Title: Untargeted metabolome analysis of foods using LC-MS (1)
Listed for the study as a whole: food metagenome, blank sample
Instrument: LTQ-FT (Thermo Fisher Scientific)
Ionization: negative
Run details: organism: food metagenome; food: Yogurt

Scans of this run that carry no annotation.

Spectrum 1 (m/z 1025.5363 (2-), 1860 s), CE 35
797.523 15
984.625 20
985.304 48
986.359 21
993.566 36
994.461 60
995.220 100
1003.875 24
1007.875 32
1008.699 14

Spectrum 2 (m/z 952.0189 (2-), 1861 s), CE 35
650.508 6
890.215 7
892.575 14
899.270 11
912.272 15
921.279 100
930.345 27
934.281 22
935.084 5
993.454 14

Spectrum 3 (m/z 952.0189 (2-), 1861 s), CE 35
650.632 7
890.131 5
892.559 20
894.653 5
899.181 11
912.167 18
921.128 100
930.153 27
934.261 22
993.513 17

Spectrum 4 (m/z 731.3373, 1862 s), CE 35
540.410 3
558.331 28
584.400 4
602.321 30
657.392 6
669.445 9
687.370 100
701.362 14
712.458 12
713.417 15

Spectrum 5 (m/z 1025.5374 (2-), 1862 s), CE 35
797.553 16
963.610 21
984.856 58
985.759 42
993.673 65
994.598 78
995.239 100
1003.936 35
1007.773 45
1008.690 17

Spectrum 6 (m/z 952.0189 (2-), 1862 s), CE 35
890.926 8
892.548 11
893.554 9
899.976 11
912.911 19
921.540 25
922.212 100
930.955 36
934.921 22
994.514 12

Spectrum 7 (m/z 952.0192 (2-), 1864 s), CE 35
890.268 7
892.574 13
893.542 6
899.288 12
912.287 22
921.353 100
930.243 30
933.979 10
934.716 14
993.560 14

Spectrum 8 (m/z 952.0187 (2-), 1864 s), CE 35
650.596 6
890.104 8
892.523 17
894.679 5
899.166 12
912.025 13
921.186 100
930.192 27
934.251 21
993.470 17

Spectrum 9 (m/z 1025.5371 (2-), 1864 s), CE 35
797.528 17
984.915 56
985.846 42
993.722 57
994.582 61
995.264 100
1004.334 31
1007.848 44
1008.684 21
1039.519 15

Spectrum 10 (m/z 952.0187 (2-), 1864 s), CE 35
893.581 11
899.842 10
912.529 10
913.179 16
921.840 100
922.657 15
930.864 31
934.800 18
943.678 11
993.483 8

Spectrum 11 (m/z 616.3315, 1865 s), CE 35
542.383 4
555.397 4
572.400 100
598.381 4
599.356 3

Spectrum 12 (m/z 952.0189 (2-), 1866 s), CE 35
890.284 7
892.558 15
893.589 5
899.335 11
912.328 22
921.323 100
930.309 33
933.964 8
934.611 15
993.499 14

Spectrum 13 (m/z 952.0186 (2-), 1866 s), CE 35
650.538 5
890.114 6
892.553 17
894.669 5
899.277 13
912.156 17
921.174 100
930.159 30
934.279 22
993.468 15

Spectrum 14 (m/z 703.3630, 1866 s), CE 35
615.414 17
629.413 4
641.458 6
659.383 100
673.462 4
685.354 4

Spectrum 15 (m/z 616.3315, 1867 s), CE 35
542.385 5
555.405 5
572.387 100
598.459 4
599.343 3

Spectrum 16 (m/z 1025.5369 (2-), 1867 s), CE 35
797.539 12
963.217 13
985.233 61
986.272 35
993.882 43
994.980 100
995.692 70
1004.075 19
1004.718 13
1008.252 50

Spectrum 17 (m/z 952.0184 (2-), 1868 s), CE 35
892.555 13
899.344 9
912.316 19
921.416 100
922.131 20
930.379 31
934.367 19
935.283 8
943.195 9
993.520 14

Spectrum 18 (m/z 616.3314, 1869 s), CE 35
542.447 4
555.392 5
572.444 100
598.507 4

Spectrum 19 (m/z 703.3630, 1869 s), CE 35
615.430 19
629.440 5
641.498 5
659.375 100
673.400 5
685.318 4

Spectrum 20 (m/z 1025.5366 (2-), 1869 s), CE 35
963.367 17
985.312 81
986.424 40
993.653 31
994.479 59
995.091 89
995.829 100
1004.343 41
1008.290 57
1009.207 16

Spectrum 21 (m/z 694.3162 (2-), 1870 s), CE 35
607.887 3
650.406 15
651.068 7
672.592 100

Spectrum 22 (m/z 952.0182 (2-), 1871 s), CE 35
892.526 16
912.021 10
912.748 17
921.317 100
922.098 27
930.096 13
930.848 25
934.262 21
943.131 12
993.486 18

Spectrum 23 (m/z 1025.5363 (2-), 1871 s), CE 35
797.568 16
985.340 75
986.114 34
986.761 18
993.526 23
994.475 70
995.146 100
995.764 70
1004.314 42
1008.251 65

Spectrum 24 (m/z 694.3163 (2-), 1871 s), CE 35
608.060 5
650.523 22
672.566 100

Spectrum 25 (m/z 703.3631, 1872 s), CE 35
615.436 16
629.495 3
641.405 5
659.402 100
673.403 4
685.391 4

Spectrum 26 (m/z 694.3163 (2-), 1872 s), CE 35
608.047 4
650.377 12
651.064 9
672.588 100
673.394 6

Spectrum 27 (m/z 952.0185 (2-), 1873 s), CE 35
892.540 15
912.400 18
921.383 100
922.162 18
930.311 30
931.246 10
934.296 17
935.084 7
943.057 9
993.516 14

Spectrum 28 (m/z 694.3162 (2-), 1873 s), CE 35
607.924 4
650.537 20
672.554 100

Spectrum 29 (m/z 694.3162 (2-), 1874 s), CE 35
608.032 4
650.639 18
672.597 100
673.434 5

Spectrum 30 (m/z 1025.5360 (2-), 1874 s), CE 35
798.546 7
984.939 7
985.895 42
986.834 22
993.736 12
994.783 37
995.891 100
1004.817 23
1008.881 35
1009.667 8

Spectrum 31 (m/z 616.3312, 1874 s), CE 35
542.406 3
555.411 4
572.402 100
573.409 28
598.351 3
599.376 5

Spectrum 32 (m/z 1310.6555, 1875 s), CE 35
1067.600 3
1147.573 8
1248.574 12
1275.604 5
1292.590 100
1293.722 14

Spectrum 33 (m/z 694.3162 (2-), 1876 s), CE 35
608.064 4
650.605 21
672.597 100
673.506 4

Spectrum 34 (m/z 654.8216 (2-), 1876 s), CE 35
551.477 50
573.428 100
624.081 5
632.903 17
633.546 4
636.395 5
1103.561 4
1147.542 10

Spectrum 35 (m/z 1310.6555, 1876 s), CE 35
1067.523 3
1147.558 7
1248.613 12
1275.639 7
1292.630 100
1293.578 28

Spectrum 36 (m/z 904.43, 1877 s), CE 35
543.309 4
587.379 9
766.424 6
785.525 3
798.524 3
842.435 19
860.520 15
868.383 8
873.279 20
886.476 100

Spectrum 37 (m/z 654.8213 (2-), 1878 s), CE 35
551.535 44
573.499 100
624.034 5
633.126 20
1103.588 3
1147.603 10
1148.569 4

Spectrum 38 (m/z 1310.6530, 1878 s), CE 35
1067.561 3
1147.524 7
1248.566 12
1275.597 7
1292.584 100
1293.664 19

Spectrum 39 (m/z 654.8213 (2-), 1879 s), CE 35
551.584 46
573.539 100
574.402 4
624.055 6
633.105 18
1147.614 8
1148.541 4

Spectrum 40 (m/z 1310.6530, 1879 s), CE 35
1067.603 4
1147.606 6
1248.608 13
1274.771 3
1275.585 7
1292.576 100
1293.618 34

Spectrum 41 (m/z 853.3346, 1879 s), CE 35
446.276 3
637.276 11
667.456 8
693.405 7
711.391 88
737.418 40
755.421 100
791.331 4
809.334 7
835.422 4

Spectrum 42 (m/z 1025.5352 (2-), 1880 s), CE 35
797.541 12
962.956 12
984.692 23
985.318 30
993.604 41
994.766 100
1004.222 11
1007.510 14
1008.136 23
1039.497 12

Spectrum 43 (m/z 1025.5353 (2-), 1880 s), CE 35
797.555 17
962.686 12
984.642 47
985.591 24
993.557 52
994.596 100
1003.504 22
1007.695 35
1039.502 15
1989.424 27

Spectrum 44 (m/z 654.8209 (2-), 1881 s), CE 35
551.562 43
573.486 100
623.897 6
633.057 19
1103.527 3
1147.531 9

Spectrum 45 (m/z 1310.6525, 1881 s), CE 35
1067.664 3
1147.603 5
1248.589 13
1275.561 6
1292.603 100
1293.706 15

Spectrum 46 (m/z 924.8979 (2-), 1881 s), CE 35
742.552 3
757.423 20
764.489 5
770.483 3
779.460 100
893.982 13
902.951 7
915.885 4
1559.583 23
1560.703 4

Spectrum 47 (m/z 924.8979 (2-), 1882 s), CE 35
742.461 5
757.521 25
764.527 5
770.403 4
779.451 100
894.023 14
902.963 7
915.871 7
1559.632 27
1560.716 5

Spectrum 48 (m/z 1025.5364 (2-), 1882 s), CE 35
797.521 20
962.838 20
984.894 64
985.851 30
993.526 60
994.486 100
995.093 53
1003.820 35
1007.512 20
1008.152 34

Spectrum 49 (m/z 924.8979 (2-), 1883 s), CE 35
742.572 4
757.623 22
764.662 4
779.585 100
894.226 14
902.950 5
916.043 7
1559.677 18
1560.696 11

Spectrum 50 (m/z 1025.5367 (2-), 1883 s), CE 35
797.478 20
949.448 9
962.670 14
984.644 54
985.683 24
993.543 56
994.568 100
1003.544 16
1007.674 43
1039.478 18

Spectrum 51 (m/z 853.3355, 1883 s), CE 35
637.327 9
667.530 8
693.414 6
711.485 85
737.395 39
755.406 100
791.440 4
809.397 5
835.457 5

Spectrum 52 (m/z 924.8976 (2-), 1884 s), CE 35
757.423 25
764.410 6
779.483 100
885.514 4
894.050 15
903.001 7
916.011 8
1268.619 3
1559.564 26
1560.661 5

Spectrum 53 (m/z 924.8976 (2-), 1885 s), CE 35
742.590 3
757.444 17
758.090 8
779.588 100
885.399 3
894.253 8
902.978 4
915.937 7
1559.614 20
1560.608 11

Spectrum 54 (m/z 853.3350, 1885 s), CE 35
637.368 12
667.459 8
693.525 6
711.477 90
737.381 44
752.367 5
755.381 100
791.430 3
809.339 5
835.323 5

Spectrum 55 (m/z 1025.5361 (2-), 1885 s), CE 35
797.552 15
962.918 15
984.768 45
985.764 20
993.694 48
994.767 100
1003.876 26
1007.769 30
1008.547 8
1039.552 12

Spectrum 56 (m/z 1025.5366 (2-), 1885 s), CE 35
797.538 15
962.646 12
975.545 11
984.524 50
985.546 33
993.572 60
994.681 100
1003.581 28
1007.669 34
1039.499 15

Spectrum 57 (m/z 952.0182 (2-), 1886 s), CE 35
650.520 5
892.593 16
893.635 6
899.353 10
912.289 20
921.338 100
930.287 34
934.264 19
993.502 15
994.487 5

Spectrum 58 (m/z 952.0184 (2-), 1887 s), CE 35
650.547 7
890.038 6
892.549 18
899.228 13
907.988 3
912.183 18
921.151 100
930.075 30
934.227 21
993.516 20

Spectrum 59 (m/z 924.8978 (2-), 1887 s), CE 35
742.681 3
757.579 25
770.754 3
779.602 100
894.307 14
903.252 6
916.063 11
1559.639 21
1560.629 10

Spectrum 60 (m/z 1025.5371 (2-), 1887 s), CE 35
797.523 10
984.547 21
985.386 38
986.323 15
993.663 35
994.790 100
995.650 17
1003.879 19
1007.857 30
1008.639 14
